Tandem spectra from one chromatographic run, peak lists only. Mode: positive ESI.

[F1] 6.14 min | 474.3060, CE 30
(57.4168, 35)  (60.1700, 40)  (88.1120, 100)  (125.7008, 36)  (329.3218, 38)  (368.1651, 41)

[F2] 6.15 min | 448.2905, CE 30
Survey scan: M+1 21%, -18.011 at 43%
(88.1120, 100)  (102.1278, 21)  (166.6752, 20)  (443.4525, 17)

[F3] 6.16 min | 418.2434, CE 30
(82.7272, 29)  (84.1812, 31)  (88.1120, 100)  (151.4137, 28)  (386.7017, 31)

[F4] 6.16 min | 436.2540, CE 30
(50.0392, 12)  (74.0968, 13)  (149.0229, 100)  (167.0344, 27)  (303.9953, 14)  (317.7948, 13)  (418.3656, 14)

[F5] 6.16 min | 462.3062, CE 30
(88.1120, 100)  (130.8445, 53)  (151.1137, 46)  (210.2433, 51)  (445.7684, 60)

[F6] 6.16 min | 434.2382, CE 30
(59.0603, 61)  (69.9568, 58)  (74.0965, 57)  (85.8905, 48)  (88.1122, 100)  (97.0650, 90)  (210.9746, 49)  (313.0391, 54)

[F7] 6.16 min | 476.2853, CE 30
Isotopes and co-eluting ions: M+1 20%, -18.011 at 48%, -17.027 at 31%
(54.9702, 44)  (59.0603, 100)  (88.1120, 66)  (93.9122, 50)  (279.3238, 51)

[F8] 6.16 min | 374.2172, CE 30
(59.0603, 41)  (74.0966, 42)  (88.1120, 100)  (151.9442, 35)  (158.9733, 36)  (204.9516, 39)

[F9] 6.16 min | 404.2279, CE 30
(58.9278, 28)  (88.1122, 100)  (113.0603, 31)  (262.9013, 30)

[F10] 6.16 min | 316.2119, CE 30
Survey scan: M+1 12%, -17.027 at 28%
(232.7286, 53)  (286.9564, 57)  (316.2134, 100)

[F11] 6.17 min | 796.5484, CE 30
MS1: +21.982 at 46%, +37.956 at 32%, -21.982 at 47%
(95.0855, 6)  (184.0732, 100)  (316.9809, 5)  (339.2895, 6)  (500.6830, 5)  (765.9354, 5)

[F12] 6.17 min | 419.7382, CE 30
(57.0696, 36)  (59.0603, 69)  (71.0856, 100)  (74.0968, 37)  (85.1015, 40)  (88.1118, 52)  (149.0244, 45)  (149.9502, 30)  (205.8110, 29)  (227.2115, 28)  (367.7649, 26)

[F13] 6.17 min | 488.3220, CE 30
(60.7949, 55)  (88.1117, 100)  (101.0276, 55)  (280.4059, 61)

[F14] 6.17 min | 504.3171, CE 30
(59.0602, 73)  (88.1119, 100)  (102.1278, 67)  (314.0428, 51)  (320.2711, 54)  (351.7292, 54)

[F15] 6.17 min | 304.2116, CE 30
(84.3990, 100)  (89.1048, 84)  (207.1273, 89)

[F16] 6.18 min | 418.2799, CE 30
(59.0605, 47)  (88.1119, 100)  (102.1276, 49)  (111.0809, 36)  (226.9988, 40)  (368.1027, 38)

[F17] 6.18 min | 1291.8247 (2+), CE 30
(184.1696, 23)  (185.1743, 4)  (202.1079, 10)  (216.1231, 24)  (217.1257, 4)  (284.1864, 4)  (285.1806, 15)  (298.2010, 9)  (302.1974, 3)  (324.2182, 4)  (367.2596, 9)  (385.2708, 8)  (476.3200, 3)  (485.2859, 4)  (499.3028, 7)  (568.3604, 4)  (581.3776, 5)  (759.4850, 3)  (782.4772, 3)  (901.0940, 3)  (901.5938, 4)  (999.6614, 4)  (1043.1414, 4)  (1051.6444, 4)  (1140.7012, 3)  (1141.2386, 7)  (1291.8296, 100)  (1334.8326, 3)  (1335.8104, 3)  (1434.9004, 4)  (1548.9136, 5)  (1832.1720, 3)  (2002.2633, 4)  (2116.3015, 4)  (2285.4910, 4)  (2399.5161, 4)

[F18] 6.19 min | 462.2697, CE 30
(88.1120, 100)  (97.0644, 39)  (102.1279, 67)  (123.0797, 46)  (357.9146, 42)

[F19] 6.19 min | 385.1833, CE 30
(59.0602, 65)  (88.1120, 100)  (97.0644, 75)  (109.0647, 72)  (184.0930, 39)  (295.2923, 40)

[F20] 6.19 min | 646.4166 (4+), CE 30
(202.1078, 32)  (216.1229, 40)  (232.9821, 11)  (285.1827, 13)  (325.7226, 15)  (342.7599, 11)  (391.7445, 17)  (406.2662, 14)  (423.7713, 12)  (473.6398, 17)  (476.3190, 20)  (485.2854, 26)  (500.6588, 14)  (506.9954, 13)  (545.0146, 13)  (567.3618, 12)  (570.8688, 15)  (592.6398, 17)  (593.1348, 15)  (621.3903, 12)  (646.4169, 100)  (762.4826, 11)  (768.4568, 13)  (1122.4321, 11)  (2332.0535, 11)

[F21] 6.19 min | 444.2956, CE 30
(51.2352, 38)  (52.4562, 40)  (62.6203, 43)  (67.1094, 35)  (88.1120, 100)  (102.1277, 58)  (124.3715, 44)  (313.9297, 41)

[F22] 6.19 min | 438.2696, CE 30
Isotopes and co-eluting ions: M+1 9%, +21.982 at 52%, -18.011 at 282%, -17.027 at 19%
(52.9388, 76)  (83.0851, 74)  (92.9485, 72)  (99.0436, 80)  (133.0858, 100)  (146.8918, 80)  (163.0224, 85)  (337.0006, 85)  (369.7285, 76)  (377.4558, 93)

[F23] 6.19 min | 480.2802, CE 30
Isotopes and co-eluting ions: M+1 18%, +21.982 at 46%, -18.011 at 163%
(88.1117, 100)  (120.6834, 78)  (460.2392, 77)

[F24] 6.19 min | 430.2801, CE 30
(51.2109, 22)  (64.6542, 29)  (77.1676, 23)  (80.5683, 24)  (88.1120, 100)  (181.7207, 25)

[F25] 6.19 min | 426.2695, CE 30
(88.1119, 100)  (97.0647, 98)  (114.9547, 78)  (146.9575, 89)

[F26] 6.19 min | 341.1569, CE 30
(60.6370, 64)  (63.2319, 59)  (68.1238, 59)  (117.1576, 57)  (195.2994, 61)  (341.1565, 100)

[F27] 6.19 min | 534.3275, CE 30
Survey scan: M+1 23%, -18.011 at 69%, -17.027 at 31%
(59.0603, 77)  (74.0960, 49)  (88.1120, 100)  (111.0813, 40)

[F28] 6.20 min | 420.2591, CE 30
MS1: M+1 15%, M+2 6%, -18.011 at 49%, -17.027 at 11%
(56.8657, 67)  (59.0605, 100)  (100.5178, 67)  (110.4196, 72)  (144.9405, 67)  (206.6339, 66)

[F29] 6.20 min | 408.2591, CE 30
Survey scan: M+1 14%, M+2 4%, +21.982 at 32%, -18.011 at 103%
(70.6209, 82)  (78.8978, 94)  (84.6786, 73)  (86.2224, 75)  (115.0751, 100)  (124.3138, 73)  (249.4713, 91)

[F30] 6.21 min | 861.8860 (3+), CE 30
(184.0736, 14)  (184.1695, 30)  (202.1071, 28)  (216.1223, 45)  (284.1855, 16)  (284.6831, 8)  (285.1814, 29)  (298.2017, 10)  (325.7240, 12)  (367.2604, 14)  (426.2733, 10)  (476.3180, 19)  (485.2870, 14)  (517.3575, 8)  (533.3314, 8)  (567.3627, 13)  (567.8632, 8)  (568.3626, 9)  (618.4069, 12)  (674.9214, 10)  (675.9241, 9)  (695.7883, 9)  (723.1459, 11)  (768.4651, 16)  (790.1811, 13)  (790.5161, 8)  (850.5433, 9)  (861.8836, 100)  (868.5547, 10)  (982.5750, 9)  (1001.6325, 8)  (1142.7284, 9)  (1143.2250, 12)  (1143.7430, 10)  (1151.7350, 8)  (1265.7501, 8)

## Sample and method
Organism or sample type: Caenorhabditis elegans
MS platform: Thermo Orbitrap ID-X Tribrid
Study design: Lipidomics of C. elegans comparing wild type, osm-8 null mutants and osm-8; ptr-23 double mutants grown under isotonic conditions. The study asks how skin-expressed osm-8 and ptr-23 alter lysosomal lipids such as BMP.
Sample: medium: NGM plates with OP50, 51 mM NaCl; material: whole worms (day 1 adults); genotype: wild type; method: positive mode lipidomics, C18; time: day 1 adult
Project: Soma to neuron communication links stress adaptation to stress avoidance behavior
